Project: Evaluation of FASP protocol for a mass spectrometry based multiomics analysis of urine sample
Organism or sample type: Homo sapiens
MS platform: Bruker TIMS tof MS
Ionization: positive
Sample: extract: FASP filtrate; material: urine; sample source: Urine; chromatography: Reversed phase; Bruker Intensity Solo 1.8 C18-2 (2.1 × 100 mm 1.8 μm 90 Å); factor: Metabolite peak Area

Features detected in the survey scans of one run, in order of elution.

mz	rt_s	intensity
105.068	507	2.2e3
133.099	507	2.1e3
239.176	507	2.0e3
89.059	507	2.0e3
193.156	507	2.0e3
175.146	507	1.9e3
119.084	507	1.8e3
199.073	507	1.7e3
369.147	508	7.4e3
347.165	508	5.1e3
591.310	508	2.4e3
430.326	508	2.3e3
332.227	508	3.5e3
211.167	509	9.0e3
303.130	509	4.3e3
170.074	509	1.8e3
63.022	509	4.2e3
62.014	509	3.7e3
409.178	509	3.3e3
787.354	509	3.2e3
344.239	509	3.1e3
414.225	509	2.4e3
268.074	509	1.8e3
227.068	509	1.8e3
351.100	509	1.7e3
129.064	511	8.2e3
46.065	511	2.3e3
565.255	511	2.3e3
349.233	512	6.4e3
354.223	512	5.3e3
125.094	512	5.1e3
321.090	512	4.5e3
356.238	512	4.5e3
84.043	512	3.6e3
263.088	512	3.3e3
552.172	512	2.8e3
507.252	512	2.8e3
383.092	512	2.4e3
525.263	512	2.2e3
255.139	512	2.2e3
541.257	512	1.8e3
89.038	512	3.6e3
490.258	512	3.6e3
795.250	512	2.7e3
201.089	512	2.4e3
416.259	512	1.8e3
142.063	513	5.3e3
61.007	513	4.3e3
370.254	513	3.0e3
408.162	513	2.4e3
147.075	513	9.4e3
101.070	513	4.1e3
142.121	513	2.4e3
209.151	513	2.1e3
173.054	514	2.4e3
401.173	514	1.7e3
551.169	515	9.7e3
317.207	515	2.7e3
402.280	515	2.6e3
299.197	515	2.2e3
367.097	515	1.7e3
130.063	515	7.9e3
573.150	515	6.6e3
103.053	515	5.2e3
172.073	515	4.6e3
189.089	515	4.1e3
269.086	515	3.5e3
77.038	515	2.7e3
560.320	515	2.3e3
251.125	516	9.1e3
407.159	516	8.6e3
459.204	516	4.5e3
85.028	516	3.4e3
310.695	516	3.3e3
328.207	516	1.7e3
431.183	516	1.7e3
311.221	516	1.7e3
507.216	516	5.0e3
453.337	516	3.8e3
501.223	516	2.3e3
565.276	517	6.1e3
51.022	517	3.3e3
474.167	517	1.8e3
247.130	517	3.8e3
342.223	517	3.8e3
511.247	517	2.8e3
278.099	517	2.6e3
382.254	517	1.7e3
211.091	518	3.3e3
332.238	519	8.1e3
228.060	519	7.8e3
265.140	519	4.4e3
151.073	519	4.2e3
329.207	519	1.9e3
463.151	519	7.1e3
646.241	519	5.0e3
501.202	519	4.8e3
303.127	519	4.3e3
53.038	519	4.3e3
50.015	519	4.1e3
